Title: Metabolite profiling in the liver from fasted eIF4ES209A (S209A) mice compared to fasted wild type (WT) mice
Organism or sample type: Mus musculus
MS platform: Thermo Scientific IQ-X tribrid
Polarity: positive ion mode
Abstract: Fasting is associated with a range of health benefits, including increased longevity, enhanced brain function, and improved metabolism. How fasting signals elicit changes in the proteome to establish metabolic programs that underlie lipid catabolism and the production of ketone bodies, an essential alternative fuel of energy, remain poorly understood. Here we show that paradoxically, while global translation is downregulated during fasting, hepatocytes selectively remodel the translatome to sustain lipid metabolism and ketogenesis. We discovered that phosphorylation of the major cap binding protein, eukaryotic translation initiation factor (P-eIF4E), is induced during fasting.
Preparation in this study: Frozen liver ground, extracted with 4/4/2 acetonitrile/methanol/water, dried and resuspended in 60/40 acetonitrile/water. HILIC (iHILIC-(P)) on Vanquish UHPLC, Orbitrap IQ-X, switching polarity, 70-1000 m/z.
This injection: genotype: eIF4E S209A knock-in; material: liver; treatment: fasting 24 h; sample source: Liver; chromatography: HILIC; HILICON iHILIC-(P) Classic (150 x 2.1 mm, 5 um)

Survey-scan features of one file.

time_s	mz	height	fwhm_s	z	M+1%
344	104.072	6.5e5	12	-	-
346	302.160	7.9e5	12	1	14
347	304.176	1.2e7	9	1	15
347	204.134	3.2e6	14	1	8
347	148.097	2.4e6	9	1	6
347	130.159	1.7e6	11	1	9
347	152.057	1.3e6	8	1	5
347	203.103	7.7e5	12	1	9
349	300.075	1.0e6	11	1	9
349	129.102	1.0e6	9	1	6
349	224.113	9.3e5	7	-	-
349	122.081	7.0e5	18	1	5
349	218.139	6.9e5	10	1	9
350	212.095	3.2e7	21	1	7
350	332.171	4.1e6	7	1	14
350	72.081	3.3e6	5	-	-
350	204.087	1.6e6	10	1	7
350	244.130	1.1e6	10	1	11
350	324.061	9.8e5	7	1	8
352	166.073	6.4e6	10	1	6
352	90.091	1.0e6	13	1	3
352	222.098	9.8e5	7	1	8
352	194.085	7.1e5	30	-	-
353	72.081	1.0e7	9	1	4
353	133.061	7.8e6	7	1	4
353	115.050	5.4e6	7	1	4
353	90.055	1.7e6	9	1	3
355	118.086	3.9e7	9	1	0
355	119.090	2.1e6	9	1	2
356	250.129	3.2e7	9	1	11
356	130.086	2.8e7	7	1	6
356	232.118	2.4e7	9	1	10
356	72.081	9.7e6	6	1	4
356	379.208	2.4e6	7	1	17
356	84.081	1.6e6	7	1	5
356	272.111	1.5e6	9	1	9
356	244.112	7.3e5	9	1	9
358	147.048	3.5e6	8	1	5
358	164.074	3.0e6	8	1	6
358	244.095	8.6e5	8	-	-
359	176.128	2.0e6	9	1	9
361	276.127	3.7e6	8	1	12
361	153.041	3.6e6	8	1	5
361	143.082	3.5e6	8	1	5
361	210.089	2.9e6	8	1	6
361	285.083	2.6e6	8	1	10
362	290.160	2.1e6	9	1	14
362	224.113	1.2e6	9	1	8
362	240.109	1.1e6	22	1	9
364	334.186	2.4e7	9	1	16
364	160.097	1.2e7	9	1	7
364	70.065	3.4e6	5	-	-
364	367.144	6.3e5	11	1	15
367	278.142	8.9e5	9	1	11
367	116.065	7.6e5	9	-	-
369	116.071	1.4e8	9	1	6
369	70.065	9.6e6	8	1	4
369	131.081	1.6e6	9	1	6
370	170.092	5.6e6	5	-	-
372	302.160	2.0e6	9	1	17
372	276.144	9.2e5	9	1	13
373	284.099	4.9e6	9	1	10
373	152.057	3.8e6	9	1	5
373	282.120	9.0e5	11	1	13
373	348.202	6.2e5	9	1	17
375	170.093	1.0e7	15	1	7
375	241.117	1.2e6	8	-	-
375	267.138	1.0e6	8	1	11
376	146.081	1.1e7	8	1	6
376	288.145	3.5e6	8	1	14
376	143.082	1.1e6	12	1	5
376	232.118	1.0e6	9	1	11
378	118.086	1.0e7	6	1	5
378	104.071	2.9e6	17	1	4
378	204.123	1.7e6	6	1	11
379	209.096	6.3e5	9	1	9
381	290.160	1.4e8	8	1	15
381	182.081	2.8e7	9	1	9
381	165.055	4.3e6	8	1	9
381	136.076	2.1e6	9	1	9
381	190.144	1.6e6	8	1	9
381	304.140	6.6e5	8	1	15
381	72.539	6.4e5	8	-	-
382	786.165	7.1e6	11	1	32
382	122.081	5.2e6	9	1	5
384	198.089	9.8e6	6	1	5
384	350.102	9.2e6	8	1	13
384	189.124	4.8e6	8	1	7
384	332.146	1.8e6	8	1	13
384	378.213	8.5e5	8	1	19
384	132.102	7.5e5	14	1	7
386	161.092	2.0e6	8	-	-
386	304.176	1.6e6	8	1	15
389	247.058	3.2e6	9	-	-
389	332.171	2.8e6	8	1	14
389	247.129	8.6e5	8	-	-
390	162.113	4.4e8	12	1	8
390	163.110	1.6e6	12	-	-
392	323.218	6.0e6	6	-	-
392	103.039	1.0e6	10	-	-
393	162.119	6.0e6	7	-	-
393	162.120	3.8e6	12	-	-
393	162.123	1.8e6	12	-	-
398	167.049	8.5e6	7	1	7
398	116.071	4.4e6	7	-	-
398	290.160	2.9e6	9	-	-
398	166.053	1.1e6	9	-	-
398	394.129	1.0e6	7	-	-
398	224.113	8.4e5	7	-	-
398	258.064	7.1e5	15	-	-
398	234.077	6.3e5	27	-	-
399	160.133	4.6e8	7	1	9
399	146.118	5.1e7	7	1	7
399	334.186	4.2e7	7	1	17
399	274.111	6.1e6	7	1	14
399	279.119	3.6e6	7	1	13
399	247.167	3.1e6	23	1	14
399	282.119	2.9e6	7	-	-
399	124.087	1.6e6	23	-	-
399	122.081	1.5e6	24	-	-
399	161.130	1.4e6	7	-	-
399	101.060	1.2e6	7	-	-
399	171.149	1.1e6	23	-	-
399	268.104	9.4e5	9	-	-
399	264.108	9.2e5	6	-	-
399	342.132	7.3e5	7	-	-
400	104.071	1.7e7	11	1	5
400	144.102	5.3e6	9	-	-
400	259.093	4.7e6	7	-	-
400	380.167	3.5e6	8	1	17
400	213.099	1.3e6	26	-	-
400	369.214	7.9e5	9	-	-
402	276.144	5.8e7	6	1	12
402	129.066	3.0e7	6	1	4
402	170.093	1.2e7	23	1	6
402	371.114	1.8e6	8	-	-
402	178.108	6.3e5	6	-	-
404	190.119	7.6e5	8	-	-
405	118.086	4.9e7	11	1	5
405	175.108	6.6e6	11	1	8
405	100.076	5.0e6	8	1	5
405	87.044	3.0e6	9	-	-
405	291.155	8.2e5	11	-	-
407	262.129	2.3e6	9	-	-
407	246.145	7.4e5	9	1	13
408	252.108	2.8e6	9	1	10
408	378.152	8.8e5	11	1	18
410	349.118	2.3e7	9	1	12
410	350.102	9.3e6	8	1	9
410	372.085	2.4e6	11	1	16
410	310.114	1.6e6	9	1	10
410	275.070	1.2e6	8	1	11
410	204.123	1.1e6	9	1	11
410	357.214	1.1e6	21	1	18
410	274.092	9.2e5	9	1	11
410	388.059	7.9e5	11	1	15
410	292.103	6.5e5	9	1	15
410	362.139	6.2e5	8	1	16
410	131.082	6.2e5	9	-	-
411	248.113	9.2e6	8	1	10
411	332.171	4.3e6	9	1	15
413	117.066	6.0e6	9	1	4
414	212.095	1.7e7	26	-	-
414	90.055	9.9e6	8	1	3
414	322.107	3.3e6	8	1	12
414	156.077	2.0e6	8	1	7
414	171.113	2.0e6	23	-	-
414	274.111	1.9e6	8	1	13
414	214.091	8.0e5	27	-	-
416	104.071	3.0e7	9	1	5
416	180.087	5.0e6	8	1	7
416	162.076	4.5e6	6	1	6
416	596.217	3.0e6	8	1	26
416	134.081	1.2e6	9	1	5
416	197.104	1.1e6	8	1	8
416	203.139	9.1e5	6	1	8
416	144.066	7.6e5	8	-	-
417	104.071	2.4e7	6	1	6
417	320.171	2.2e6	9	1	15
417	168.077	2.1e6	9	1	7
417	234.134	1.7e6	8	1	9
419	385.130	1.3e7	10	1	15
419	176.128	1.7e6	7	1	7
422	188.103	5.4e6	9	1	6
423	74.060	1.6e6	6	1	3
425	120.066	1.2e7	9	1	4
425	258.110	3.1e6	9	1	8
425	102.055	2.4e6	9	1	4
426	126.022	9.8e7	18	1	2
426	251.037	3.0e7	16	1	3
426	501.067	7.7e6	13	1	12
426	574.095	6.4e6	9	1	18
426	626.081	6.0e6	13	1	17
426	376.052	2.7e6	15	1	8
426	751.096	2.6e6	13	1	24
426	876.110	2.1e6	13	1	36
426	129.066	1.2e6	9	1	7
426	143.049	9.7e5	15	-	-
428	290.135	2.0e7	9	1	11
428	108.011	2.5e6	16	1	3
